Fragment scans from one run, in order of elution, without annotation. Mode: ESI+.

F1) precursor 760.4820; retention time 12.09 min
- w up to 10%: 446.764 723.360 679.003 356.373 655.559 519.149 521.173 515.336 656.491 241.887 424.975 212.123 129.097 641.412 384.251 263.184 558.956 470.763 547.341 703.492 724.540 175.126 633.404 642.447
- s over 50%: 760.481

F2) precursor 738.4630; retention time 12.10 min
- m 10 to 50%: 449.247 590.046 632.353 688.462 698.133 714.586 721.544 695.364 720.070 209.155 636.941 454.111 468.405 590.899 597.304 614.877 103.124 522.967 594.317 244.163
- s over 50%: 473.838 714.300 117.089 532.560 671.656 545.318 656.950 699.495

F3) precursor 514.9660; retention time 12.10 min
- s over 50%: 497.372 431.346 308.075 453.287 235.072 351.904 404.149 408.256 431.264 475.313 498.367 219.059 479.148 372.154 376.897 417.079 453.375 514.961

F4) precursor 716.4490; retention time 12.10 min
- w up to 10%: 243.267 464.204 672.468 465.971 328.017 634.990 133.087 313.268 557.367 591.365 602.351 133.113 133.027 177.107 523.768 676.989 189.999 480.726 493.387 687.753 117.089 675.104 546.068 128.065 339.177 533.199 593.919
- s over 50%: 716.452

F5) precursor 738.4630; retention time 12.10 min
- w up to 10%: 263.176 654.908 526.830 702.524 709.763 723.512 511.004 201.128 475.093 725.459 155.099 199.109 217.184 531.641 357.263 130.042 573.340 675.376 280.944 570.310 87.050 447.549 461.709 714.682
- s over 50%: 738.469

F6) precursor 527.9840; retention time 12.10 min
- m 10 to 50%: 111.044 471.320 343.166 127.083 133.004 158.036 487.381 144.073 162.940 250.079 487.035 249.039 185.048 239.173 249.154 401.189 401.333 437.092 500.302
- s over 50%: 363.380 147.104

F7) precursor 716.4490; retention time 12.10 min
- w up to 10%: 262.191 373.783 535.074 321.121 653.686 628.902 635.077 178.109 671.410 456.001 687.641 117.092 471.918 495.081 563.527 369.218 446.874 583.421 139.077 321.243 454.123 497.416 501.795 660.037 631.905 674.916 676.919
- s over 50%: 716.458

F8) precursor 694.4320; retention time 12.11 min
- m 10 to 50%: 325.842 626.176 389.791 274.246 637.578 147.006 640.506 212.151 366.837 667.363 661.289 469.786 273.999 461.972 600.180 676.074 89.066 229.002 363.273 386.353 636.759 675.399 639.330 146.109
- s over 50%: 301.788 676.415 87.045 135.110

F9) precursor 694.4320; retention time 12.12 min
- s over 50%: 507.846 443.246 465.335 561.982

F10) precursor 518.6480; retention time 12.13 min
- m 10 to 50%: 343.192 349.203 398.148 264.236 59.049 199.178 406.219 182.153 358.306 479.316 169.001 478.083 253.101 314.278 367.140 459.319 492.277
- s over 50%: 147.011 374.295 182.158 225.010 351.017 314.969 446.405 474.308

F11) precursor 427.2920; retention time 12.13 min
- m 10 to 50%: 105.073 164.964 371.239 287.153 303.019 111.115 147.121 183.004 204.148 216.923 345.160 106.949 123.111 387.246 323.161
- s over 50%: 350.267 353.174 386.259 160.965 135.117 288.051 387.267

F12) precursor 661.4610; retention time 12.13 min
- w up to 10%: 133.084 188.105 291.096 352.247 377.201 545.370 235.161 439.233
- m 10 to 50%: 133.094 651.642 303.153 137.141 643.615 90.069 164.931 355.195 494.296 214.085 362.278 589.389 221.140 407.243 574.419 603.361 231.141 583.909 573.411
- s over 50%: 661.459

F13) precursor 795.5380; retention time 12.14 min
- w up to 10%: 242.945 436.690 578.362 496.934 695.459 745.017 763.437 323.209 327.859 449.011 409.248 768.506 706.486 582.317 450.212 672.909
- s over 50%: 795.545

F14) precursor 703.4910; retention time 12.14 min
- w up to 10%: 147.068 310.199 686.497 133.087 557.407 616.939 371.095 393.068 420.305 429.100 504.317 291.882 556.311 675.419 542.354 297.074 660.252
- m 10 to 50%: 133.092 355.075 177.122 662.524 223.069 611.990
- s over 50%: 703.492

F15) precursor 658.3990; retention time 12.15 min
- w up to 10%: 89.069 618.987 645.070 512.328 249.176 614.388 616.337 161.117 164.113 629.401 90.063 430.686 497.367 576.015 602.500 359.193 87.044 133.081 183.209 533.326 178.117 388.252 443.299 534.223 459.281
- m 10 to 50%: 591.357 491.273
- s over 50%: 658.401

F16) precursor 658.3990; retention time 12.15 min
- w up to 10%: 199.096 491.292 391.272 628.895 466.314 273.190 612.844 458.319 493.653 80.056 177.109 273.995 604.727 612.340 373.893 400.034 493.303 599.467 387.238 319.138 415.754 529.543 507.551 641.500 233.168 617.282
- m 10 to 50%: 237.175
- s over 50%: 658.408

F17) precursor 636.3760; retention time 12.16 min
- m 10 to 50%: 59.040 547.447 89.061 201.144 328.221 435.161 477.309 553.965 577.391 607.411 491.317
- s over 50%: 194.139 619.356 133.087 234.063 117.091 390.149 581.793 175.138 537.879 435.042 343.220 468.436 607.354 405.289 606.900 371.352 607.379

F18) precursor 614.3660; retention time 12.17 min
- m 10 to 50%: 89.060 215.065 485.354 558.415 562.364 472.285 592.376 221.092 373.234 482.843 297.816 573.454 133.083 271.093 391.144 454.293 578.317
- s over 50%: 177.115 324.191 416.246 155.096 301.081 172.166 221.140 119.089 557.344 568.242

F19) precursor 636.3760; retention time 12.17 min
- w up to 10%: 89.063 133.090 485.166 508.232 188.096 619.438 133.083 295.008 397.334 591.331 309.279 581.458 601.467 286.969 392.856 554.957 606.163 607.425 609.834 117.091 236.159 313.308 608.375 145.117 229.135
- s over 50%: 636.383

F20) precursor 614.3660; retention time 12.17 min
- m 10 to 50%: 464.124 480.323 97.068 243.126 313.311 414.102 221.131 427.283 583.910 584.378 346.282 399.285 416.272 564.760 117.093 337.164 416.253 427.243 574.328 389.185 471.947
- s over 50%: 533.250 574.970 177.114 447.792 563.987 349.213 405.233

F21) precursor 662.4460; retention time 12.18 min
- m 10 to 50%: 273.190 506.286 383.232 151.081 284.851 107.089 433.966 564.513 262.208 263.191 607.406 243.097 428.891 572.370 645.373 192.102 229.079 413.201 291.137 629.404 650.739
- s over 50%: 628.909 628.425 628.397

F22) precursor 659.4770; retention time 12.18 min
- m 10 to 50%: 455.835 601.440 223.094 636.898 524.324 552.009 491.289 491.253 89.061 133.083 431.899 189.151 476.532 610.095 621.892 643.865 160.069 554.505 637.893
- s over 50%: 427.295 659.487 491.275 335.233 577.083

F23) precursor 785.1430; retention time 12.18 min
- w up to 10%: 594.339 479.265 117.090 381.056 285.028 361.038 500.893 519.900 751.472 615.951 244.130 744.989 159.138 183.171 573.944 290.141 159.103 387.228 397.033 426.782 673.333 780.177
- s over 50%: 785.151

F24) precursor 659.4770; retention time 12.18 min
- m 10 to 50%: 277.104 555.787 253.100 484.337 613.372 460.262 306.202 533.219 485.348 249.959 227.964 238.135 388.783 388.991 117.087 472.241 476.402 579.024 328.056 357.026 491.270 584.371 629.407
- s over 50%: 659.477

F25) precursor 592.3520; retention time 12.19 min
- m 10 to 50%: 417.264 124.091 89.060 305.250 417.098 244.947 203.123 282.203 235.128 275.169 562.365 133.084 291.229 194.081 133.079 175.130 331.195 334.005 337.229 359.139 427.236 463.021 533.412 541.125 554.379 575.238
- s over 50%: 592.358 133.092

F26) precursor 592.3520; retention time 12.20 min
- m 10 to 50%: 187.005 571.438 562.862 306.274 554.362 335.847 563.364 391.691 562.352 570.855 197.109 335.068 166.081 295.047 552.288 89.061 257.153 393.397 499.359 89.052 177.121 237.116 332.885 385.910 88.051 151.092 448.902
- s over 50%: 199.139

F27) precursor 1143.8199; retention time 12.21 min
- m 10 to 50%: 311.847 824.695 1074.534
- s over 50%: 1127.844 1004.709 1102.891 815.674 968.673

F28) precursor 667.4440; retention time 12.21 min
- m 10 to 50%: 297.293 454.276 587.342 667.445 283.277 646.732 622.353 523.215 144.105 246.080 367.197 384.031 612.406 500.755 186.119 427.297 552.340 639.493 645.401 224.890 281.061 345.946 542.374 86.058 351.043
- s over 50%: 311.291 311.303 283.264

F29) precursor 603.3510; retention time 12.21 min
- w up to 10%: 562.373 477.284 273.142 421.238 461.308 196.143 564.401 480.776 581.398 489.315 431.081 251.135 486.388 208.910 359.269 492.315 177.107 233.912 300.239 367.285 592.203 377.190 262.142 263.102 402.887 543.433 563.339
- s over 50%: 603.354

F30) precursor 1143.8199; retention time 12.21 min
- w up to 10%: 966.061 799.503 416.780 977.271 494.408 1008.883 417.194 688.859 757.821 1020.700 746.878 1028.813 497.157 845.877 966.470 1059.714
- s over 50%: 1143.827

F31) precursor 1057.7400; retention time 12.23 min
- s over 50%: 611.562 540.357 781.891 861.231 1013.445 537.986 699.357 301.693 530.386 900.740 1007.481 1050.182 1012.827

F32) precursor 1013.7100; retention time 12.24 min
- m 10 to 50%: 365.090 861.132 879.615 890.041 240.866 563.396 968.632 149.187
- s over 50%: 183.105

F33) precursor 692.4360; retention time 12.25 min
- m 10 to 50%: 371.340 433.140 281.113 636.279 306.203 428.178 222.141 313.214 663.435 282.184 476.272 608.391 241.170 548.353 373.198 429.117 577.374 331.057 332.941 538.786 215.163 115.086 496.827
- s over 50%: 444.300 518.359 303.081

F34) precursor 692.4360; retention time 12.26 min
- m 10 to 50%: 530.051 603.390 461.257 646.869 675.401 225.109 191.127 461.979 614.320 674.662 116.118 207.264 547.371 605.840 143.107 174.113 317.708 387.234 470.774 607.334 634.425 431.752 653.436
- s over 50%: 679.469 317.693 492.217 274.183 530.405

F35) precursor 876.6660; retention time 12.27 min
- w up to 10%: 133.089 133.083 353.259 313.329 313.308 357.329 223.154 448.872 245.135 833.570 87.047 175.136 155.178 374.302 552.467 604.778 685.539 89.063 191.032 357.338 394.759 463.425 658.306 177.111
- m 10 to 50%: 860.637 859.640 859.665
- s over 50%: 876.660

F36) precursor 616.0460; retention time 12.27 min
- w up to 10%: 287.151 418.135 551.251 399.277 438.878 483.370 570.411 207.125 319.086 334.239 349.251 518.342 533.939 559.354 573.283 472.014 563.371 175.880 384.212
- m 10 to 50%: 101.059
- s over 50%: 616.052

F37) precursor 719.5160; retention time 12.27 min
- m 10 to 50%: 685.975 606.242 445.368 714.833 238.142 255.163 511.273 233.166 379.085 690.292 107.963 115.071 562.441 568.438 589.755 323.104 674.322 329.185 343.078 98.071 222.150 231.123
- s over 50%: 449.240 294.208 677.344 493.246 381.187 287.235

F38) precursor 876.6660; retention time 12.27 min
- w up to 10%: 353.228 133.090 859.658 559.435 221.142 545.354 841.587 133.082 309.194 860.664 849.456 822.516 219.124 840.529 861.639 815.610 117.091 587.305 764.987 89.056 225.252 547.331 572.152
- m 10 to 50%: 313.320 859.642 177.108 695.764
- s over 50%: 876.669

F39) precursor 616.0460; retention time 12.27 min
- w up to 10%: 593.269 268.016 597.903 279.226 284.119 273.238 323.136 345.250 505.308 553.340 99.080 328.730 536.310 570.118 607.385 177.112 399.119 323.043 461.188 493.048 441.321 516.846 584.343 101.061 278.104 363.253
- m 10 to 50%: 379.154
- s over 50%: 616.055

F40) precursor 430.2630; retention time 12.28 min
- m 10 to 50%: 205.011 109.104 249.791 390.338 413.167 145.100 207.077 231.126 221.110 371.239 379.339 394.283 147.109 265.134 413.255 89.060 324.312 389.333 390.302
- s over 50%: 389.288 164.924

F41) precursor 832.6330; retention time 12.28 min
- w up to 10%: 309.193 355.086 89.056 97.102 718.226 397.258 205.145 221.093 402.003 787.993 824.070 620.706 578.444 294.199 314.304 443.082 487.303
- m 10 to 50%: 177.112 356.074 816.592 133.085 313.305 355.071 278.881 815.608 263.148 592.385
- s over 50%: 832.641

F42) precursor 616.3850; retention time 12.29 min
- m 10 to 50%: 560.262 89.058 152.046 371.225 491.301 514.333 382.339 101.064 275.167 449.206 485.301 557.319 559.262 385.075 204.042 207.121 343.149 411.200 534.949 599.462 557.361 576.950 580.365
- s over 50%: 115.079 134.097 583.355 101.058 539.450

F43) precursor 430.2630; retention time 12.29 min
- m 10 to 50%: 207.122 390.279 205.059 317.095 147.000 334.204 353.142 211.186 389.284 247.247 165.087 305.085 312.310 399.205 426.331
- s over 50%: 215.174 151.119

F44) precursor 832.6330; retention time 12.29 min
- w up to 10%: 331.204 355.100 89.059 225.257 357.338 768.438 639.289 301.082 178.124 816.647 599.456 140.076 223.149 622.515 816.580 199.059 313.312 221.138
- m 10 to 50%: 133.090 815.602 281.055 355.073 815.644 133.082 177.112 791.510 239.159
- s over 50%: 832.642

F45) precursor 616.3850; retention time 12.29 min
- w up to 10%: 101.093 161.141 244.904 587.740 607.612 598.324 114.070 509.345 282.190 318.949 197.106 232.981 115.112 153.916 403.956 577.373 583.893 391.238 410.854 412.744 559.300 554.870
- m 10 to 50%: 101.060 533.206 526.121 570.378
- s over 50%: 616.382

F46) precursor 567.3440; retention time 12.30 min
- m 10 to 50%: 133.083 266.206 522.329 527.260
- s over 50%: 551.233 443.815 278.185 365.167 244.839 407.260 185.111 297.804 336.960 151.107 271.119 550.441

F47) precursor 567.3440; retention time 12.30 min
- m 10 to 50%: 288.924 343.946 368.239 387.220 443.797 528.128 323.172 113.055 212.960 283.174 516.404 120.000 249.219 491.199
- s over 50%: 301.081 322.249 277.180 491.309 450.335 169.202 409.189 342.138 348.271 537.794 551.043 203.167 436.281 499.264

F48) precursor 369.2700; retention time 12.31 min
- m 10 to 50%: 353.240 86.060 238.145 281.175 219.143 223.124 125.026 327.077 281.187 89.061 135.080 206.129 215.142 125.094 187.146 324.333 353.221 114.129 145.091 219.131 221.082 225.081 239.110 285.170
- s over 50%: 165.093 255.038 161.141

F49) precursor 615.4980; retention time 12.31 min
- m 10 to 50%: 248.166 477.410 582.300 582.397 275.171 80.951 351.955 471.258 146.016 180.104 193.131 235.151 311.006 124.081 133.091 567.703 607.337 115.077 203.071 192.131 401.033
- s over 50%: 356.045 278.183 442.192 235.175 301.085 504.218 555.509

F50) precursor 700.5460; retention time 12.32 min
- m 10 to 50%: 221.140 683.546 313.315 161.116 133.098 700.550 89.064 673.459 269.284 445.384 676.409 178.127 133.092 103.081 113.134 117.098 684.526 684.553 610.870 139.148 138.071 539.093 656.402 205.145 296.705
- s over 50%: 133.083 314.312 177.114

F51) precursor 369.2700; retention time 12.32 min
- m 10 to 50%: 164.048 257.099 211.101 295.104 95.084 213.043 269.262 169.109 307.184 137.058 138.061 249.148 287.164 85.100 150.067 152.079 164.079 179.090 221.110 294.301 328.204 182.999 189.088 283.171 118.151 121.106 150.038
- s over 50%: 133.111

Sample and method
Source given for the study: cover crops
Study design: Root exudates of about 19 cover crop species were profiled by untapped LC-MS/MS in data-dependent acquisition mode. Each species has about three replicates, alongside pooled QC and blank samples. The design supports comparing exudate profiles between species.
Preparation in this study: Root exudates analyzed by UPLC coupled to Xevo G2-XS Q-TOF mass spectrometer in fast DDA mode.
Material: root exudate
Data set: CoverCrop RootExudates LCMS/MS DDA
MassIVE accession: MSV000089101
